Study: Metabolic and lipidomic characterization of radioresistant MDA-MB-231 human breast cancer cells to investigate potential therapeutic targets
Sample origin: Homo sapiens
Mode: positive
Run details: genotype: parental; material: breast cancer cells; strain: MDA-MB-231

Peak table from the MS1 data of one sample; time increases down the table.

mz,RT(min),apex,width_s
703.4,1.56,1.9e4,6
1035.8,1.56,1.9e4,2
680.1,1.56,1.9e4,15
795.8,1.56,1.8e4,8
607.3,1.56,1.8e4,11
593.4,1.56,1.8e4,2
831.4,1.56,1.8e4,10
821.6,1.56,1.7e4,1
777.3,1.56,1.7e4,8
671.0,1.56,1.5e4,1
563.4,1.56,2.6e4,0
814.5,1.56,2.1e4,7
592.3,1.56,2.0e4,7
895.6,1.56,1.7e4,2
1168.5,1.56,1.7e4,3
763.1,1.56,1.6e4,6
639.3,1.56,1.6e4,3
748.2,1.56,1.6e4,1
834.5,1.56,2.2e4,8
1072.2,1.56,2.0e4,1
831.0,1.56,1.8e4,5
703.5,1.56,1.7e4,3
642.1,1.56,1.6e4,6
586.1,1.56,1.5e4,2
733.9,1.56,2.3e4,3
721.5,1.56,2.3e4,4
625.7,1.56,2.0e4,7
592.0,1.56,1.7e4,5
960.1,1.56,1.7e4,2
776.5,1.56,1.6e4,6
1098.1,1.56,1.5e4,1
746.8,1.57,2.8e4,1
720.0,1.57,2.3e4,1
706.5,1.57,2.2e4,8
748.7,1.57,2.0e4,1
640.9,1.57,1.7e4,6
821.8,1.57,1.7e4,1
1039.1,1.57,1.6e4,1
575.9,1.57,1.6e4,7
1069.9,1.57,1.5e4,4
774.5,1.57,2.8e4,2
768.6,1.57,2.8e4,5
564.2,1.57,2.2e4,2
798.7,1.57,2.1e4,7
719.7,1.57,2.0e4,2
792.5,1.57,1.9e4,7
794.5,1.57,1.8e4,7
806.5,1.57,1.7e4,2
1071.6,1.57,1.5e4,2
706.6,1.57,2.7e4,3
577.3,1.57,2.3e4,7
832.6,1.57,2.3e4,4
1008.7,1.57,1.7e4,4
945.3,1.57,1.7e4,3
795.6,1.57,1.7e4,10
780.4,1.57,1.7e4,3
1033.5,1.57,1.6e4,8
780.4,1.57,1.6e4,3
608.9,1.57,3.1e4,5
784.6,1.57,3.0e4,4
821.3,1.57,2.5e4,5
532.1,1.57,2.4e4,6
625.0,1.57,2.2e4,2
580.1,1.57,2.0e4,4
777.0,1.57,1.9e4,7
772.8,1.57,1.8e4,4
794.9,1.57,1.8e4,4
622.6,1.57,1.6e4,5
806.2,1.57,1.5e4,1
1043.4,1.57,1.5e4,3
825.8,1.57,1.5e4,3
610.3,1.57,2.7e4,6
508.5,1.57,2.6e4,2
577.0,1.57,2.0e4,1
811.5,1.57,1.7e4,7
747.6,1.58,2.0e4,12
796.4,1.58,1.9e4,17
730.5,1.58,1.8e4,2
1027.6,1.58,1.6e4,1
1037.0,1.58,1.6e4,2
824.0,1.58,1.5e4,1
585.1,1.58,2.5e4,6
576.6,1.58,2.4e4,12
895.1,1.58,2.2e4,1
616.4,1.58,1.8e4,1
613.1,1.58,1.8e4,9
676.2,1.58,1.7e4,6
1013.7,1.58,3.1e4,1
614.8,1.58,1.8e4,6
747.8,1.58,1.5e4,1
609.4,1.58,2.9e4,8
576.7,1.58,2.3e4,19
596.8,1.58,2.1e4,1
504.6,1.58,1.7e4,7
676.8,1.58,1.5e4,2
626.9,1.59,2.9e4,5
686.2,1.59,1.5e4,1
1009.3,1.59,2.7e4,10
609.8,1.59,2.6e4,4
576.4,1.59,2.3e4,12
816.2,1.59,1.9e4,1
684.2,1.59,1.9e4,3
824.4,1.59,1.7e4,4
823.7,1.59,1.7e4,3
776.4,1.59,1.7e4,3
585.6,1.59,1.6e4,1
599.1,1.59,1.5e4,4
825.3,1.59,1.8e4,20
596.3,1.59,1.5e4,4
616.5,1.59,1.5e4,8
627.0,1.59,2.7e4,9
808.5,1.59,2.3e4,5
615.0,1.59,2.2e4,4
623.1,1.59,2.2e4,6
577.6,1.59,2.0e4,5
564.5,1.59,1.6e4,1
721.3,1.59,1.7e4,3
1169.4,1.59,1.7e4,8
1034.3,1.59,1.7e4,3
812.5,1.60,1.6e4,10
810.9,1.60,1.5e4,1
792.5,1.60,1.8e4,7
806.4,1.60,1.5e4,1
820.5,1.60,3.1e4,5
789.7,1.60,2.1e4,3
628.4,1.60,1.6e4,3
615.9,1.60,1.5e4,3
1072.5,1.60,1.8e4,4
1072.7,1.60,1.5e4,1
609.8,1.61,2.8e4,10
746.7,1.61,2.3e4,2
822.8,1.61,2.0e4,5
590.8,1.61,1.6e4,9
624.7,1.61,1.9e4,4
704.7,1.61,1.7e4,2
769.5,1.61,1.7e4,1
776.0,1.61,1.6e4,10
823.0,1.61,1.5e4,2
762.5,1.61,3.1e4,12
790.5,1.61,2.3e4,3
707.5,1.61,1.8e4,2
685.9,1.61,1.7e4,2
768.4,1.61,1.9e4,5
585.4,1.61,1.7e4,1
625.9,1.61,1.5e4,2
816.9,1.62,2.9e4,4
823.8,1.62,1.8e4,6
582.9,1.62,1.6e4,10
706.3,1.62,1.5e4,1
816.1,1.62,1.9e4,0
797.2,1.62,1.8e4,3
843.3,1.62,1.7e4,2
772.5,1.62,1.7e4,3
622.7,1.62,1.6e4,2
1041.2,1.62,1.6e4,4
774.7,1.62,2.2e4,2
773.1,1.62,1.5e4,12
746.3,1.62,2.3e4,3
1168.3,1.62,2.1e4,3
790.9,1.62,2.0e4,2
833.0,1.62,1.9e4,7
598.7,1.62,1.8e4,3
608.9,1.62,2.8e4,1
1026.3,1.62,2.0e4,2
986.3,1.62,1.9e4,2
718.2,1.62,1.5e4,1
809.5,1.63,2.2e4,3
768.7,1.63,1.8e4,1
1039.6,1.63,1.5e4,10
799.8,1.63,2.3e4,4
599.0,1.63,1.9e4,3
626.4,1.63,1.8e4,6
744.4,1.63,1.7e4,7
796.9,1.63,1.6e4,1
1034.8,1.63,1.6e4,3
813.2,1.63,1.6e4,8
640.6,1.63,1.5e4,3
828.5,1.63,1.5e4,5
585.0,1.63,2.4e4,4
612.9,1.63,2.2e4,13
1036.4,1.63,2.0e4,6
833.6,1.63,1.9e4,5
821.5,1.63,1.7e4,3
1036.6,1.63,1.9e4,1
813.9,1.63,1.9e4,5
641.9,1.63,1.6e4,10
785.2,1.63,3.0e4,16
607.8,1.63,2.1e4,5
798.3,1.63,1.8e4,2
704.8,1.63,1.8e4,4
703.5,1.63,1.8e4,7
984.9,1.63,1.7e4,3
598.5,1.63,1.5e4,9
591.0,1.64,1.8e4,5
630.7,1.64,1.7e4,4
616.9,1.64,1.6e4,10
677.0,1.64,1.6e4,3
563.8,1.64,1.5e4,3
633.5,1.64,1.5e4,1
1038.4,1.64,1.6e4,10
775.7,1.64,1.6e4,3
642.9,1.64,1.5e4,5
611.9,1.64,3.0e4,6
593.2,1.64,2.2e4,2
985.3,1.64,2.0e4,4
1169.2,1.64,1.7e4,15
792.3,1.64,1.7e4,6
748.4,1.64,1.7e4,1
806.3,1.64,2.1e4,4
842.0,1.64,1.5e4,2
734.5,1.64,2.8e4,4
806.3,1.64,2.0e4,3
747.4,1.64,1.8e4,2
686.9,1.64,1.7e4,3
769.3,1.64,1.6e4,5
1019.5,1.64,1.6e4,2
770.4,1.64,1.5e4,3
1055.0,1.64,1.5e4,4
790.4,1.65,2.6e4,1
773.7,1.65,2.3e4,4
706.3,1.65,2.0e4,3
985.5,1.65,2.0e4,9
814.6,1.65,1.9e4,6
616.0,1.65,1.8e4,8
1032.5,1.65,1.5e4,5
833.6,1.65,2.6e4,3
823.1,1.65,1.9e4,3
627.0,1.65,2.2e4,6
537.2,1.65,1.7e4,4
638.2,1.65,1.6e4,3
606.4,1.65,1.6e4,7
750.4,1.65,1.5e4,6
835.3,1.65,1.5e4,2
563.1,1.65,3.0e4,4
585.2,1.65,2.3e4,2
808.5,1.65,2.1e4,6
622.4,1.65,1.6e4,2
594.1,1.65,2.6e4,6
706.6,1.65,2.1e4,1
591.8,1.65,1.7e4,6
643.4,1.65,1.6e4,1
830.5,1.65,1.5e4,2
734.1,1.65,1.5e4,2
784.5,1.66,2.9e4,4
532.1,1.66,2.4e4,9
595.7,1.66,2.2e4,5
815.9,1.66,2.1e4,5
1039.4,1.66,1.5e4,3
834.6,1.66,2.3e4,6
612.9,1.66,2.3e4,13
832.4,1.66,2.1e4,6
562.7,1.66,2.0e4,1
480.6,1.66,1.8e4,3
1034.5,1.66,1.7e4,9
795.4,1.66,1.6e4,8
896.9,1.66,1.5e4,4
746.5,1.66,3.1e4,17
508.7,1.66,2.2e4,3
817.2,1.66,2.1e4,2
784.1,1.66,2.1e4,2
632.8,1.66,1.9e4,10
627.7,1.66,1.5e4,1
579.9,1.66,1.5e4,4
772.4,1.66,1.5e4,3
810.0,1.66,1.6e4,2
768.5,1.66,2.2e4,5
895.3,1.66,2.0e4,9
508.9,1.66,1.9e4,3
642.0,1.66,1.8e4,3
1041.2,1.66,1.7e4,2
748.5,1.66,1.7e4,5
609.6,1.66,1.7e4,1
1036.5,1.66,1.6e4,5
707.5,1.66,1.5e4,5
822.6,1.67,1.9e4,4
522.6,1.67,1.6e4,6
567.0,1.67,1.5e4,3
830.9,1.67,1.5e4,3
590.6,1.67,1.5e4,7
733.8,1.67,2.6e4,1
895.8,1.67,2.2e4,11
794.5,1.67,1.8e4,5
825.1,1.67,1.8e4,3
777.3,1.67,1.6e4,2
1035.2,1.67,2.1e4,11
1069.8,1.67,1.5e4,5
797.7,1.67,1.5e4,8
608.4,1.67,2.6e4,5
641.5,1.67,1.7e4,2
772.5,1.67,1.6e4,2
1155.7,1.67,1.5e4,1
607.4,1.67,2.1e4,15
614.9,1.67,1.8e4,11
564.7,1.67,1.6e4,5
625.1,1.68,2.8e4,3
564.1,1.68,1.8e4,9
537.1,1.68,1.6e4,5
811.6,1.68,1.6e4,7
704.5,1.68,1.6e4,1
614.2,1.68,1.5e4,3
679.3,1.68,1.5e4,2
790.4,1.68,2.3e4,3
617.4,1.68,2.0e4,6
628.1,1.68,1.8e4,10
596.3,1.68,1.6e4,1
684.2,1.68,1.6e4,4
944.0,1.68,1.6e4,5
504.5,1.68,2.4e4,3
671.0,1.68,2.2e4,3
799.7,1.68,1.9e4,3
703.8,1.68,1.8e4,2
748.4,1.68,1.6e4,8
809.5,1.68,1.6e4,7
597.1,1.68,1.5e4,4
630.8,1.68,1.5e4,19
790.7,1.68,1.5e4,2
816.3,1.68,2.3e4,11
706.6,1.68,1.9e4,1
1034.6,1.68,1.7e4,1
687.4,1.68,1.6e4,4
792.7,1.68,1.5e4,2
895.1,1.69,2.3e4,3
1035.6,1.69,2.1e4,20
720.9,1.69,1.9e4,3
685.3,1.69,1.8e4,2
985.9,1.69,1.7e4,1
734.5,1.69,2.9e4,4
789.2,1.69,2.6e4,1
718.5,1.69,2.2e4,6
1168.3,1.69,2.1e4,7
592.1,1.69,1.8e4,7
793.3,1.69,1.8e4,8
969.5,1.69,1.6e4,1
647.5,1.69,1.5e4,3
780.4,1.69,1.5e4,4
944.5,1.69,1.5e4,4
749.3,1.69,1.5e4,4
821.1,1.69,2.2e4,9
768.5,1.69,2.1e4,6
616.8,1.69,1.9e4,13
783.4,1.69,1.7e4,7
703.1,1.69,1.5e4,4
598.6,1.69,1.5e4,10
1037.8,1.69,1.7e4,1
810.7,1.69,1.6e4,3
680.1,1.69,1.5e4,3
986.1,1.69,2.0e4,4
806.3,1.69,1.7e4,21
783.9,1.69,1.7e4,3
686.0,1.69,1.6e4,2
791.0,1.69,1.5e4,1
721.4,1.70,2.0e4,3
613.3,1.70,1.8e4,7
600.9,1.70,1.5e4,5
782.2,1.70,2.3e4,1
615.0,1.70,2.0e4,1
584.9,1.70,1.8e4,3
704.5,1.70,1.7e4,3
642.4,1.70,1.7e4,3
721.9,1.70,1.6e4,2
686.3,1.70,1.5e4,5
895.6,1.70,2.5e4,10
815.5,1.70,2.0e4,10
1014.2,1.70,1.9e4,1
821.6,1.70,1.6e4,8
789.9,1.70,1.9e4,3
522.5,1.70,1.9e4,10
1008.6,1.70,1.7e4,2
1044.5,1.70,1.7e4,5
984.8,1.70,1.6e4,4
537.2,1.70,1.6e4,4
591.1,1.70,1.6e4,5
1041.4,1.70,1.5e4,3
576.8,1.70,2.5e4,3
774.8,1.70,2.3e4,10
532.4,1.70,1.9e4,2
577.9,1.71,2.4e4,11
817.5,1.71,2.1e4,4
775.1,1.71,2.0e4,12
894.6,1.71,1.8e4,3
1037.5,1.71,1.7e4,3
824.5,1.71,2.0e4,5
826.0,1.71,1.7e4,12
1072.0,1.71,1.5e4,6
782.5,1.71,3.0e4,7
761.1,1.71,2.9e4,1
763.0,1.71,2.1e4,2
790.8,1.71,1.8e4,2
1169.4,1.71,1.6e4,8
1030.6,1.71,1.5e4,1
792.5,1.71,2.3e4,6
811.6,1.71,2.1e4,6
612.2,1.71,1.9e4,6
830.6,1.71,1.7e4,4
744.6,1.71,1.6e4,4
776.8,1.71,1.5e4,7
826.8,1.71,1.5e4,4
762.5,1.71,2.9e4,11
1014.3,1.71,2.3e4,8
854.3,1.71,1.7e4,1
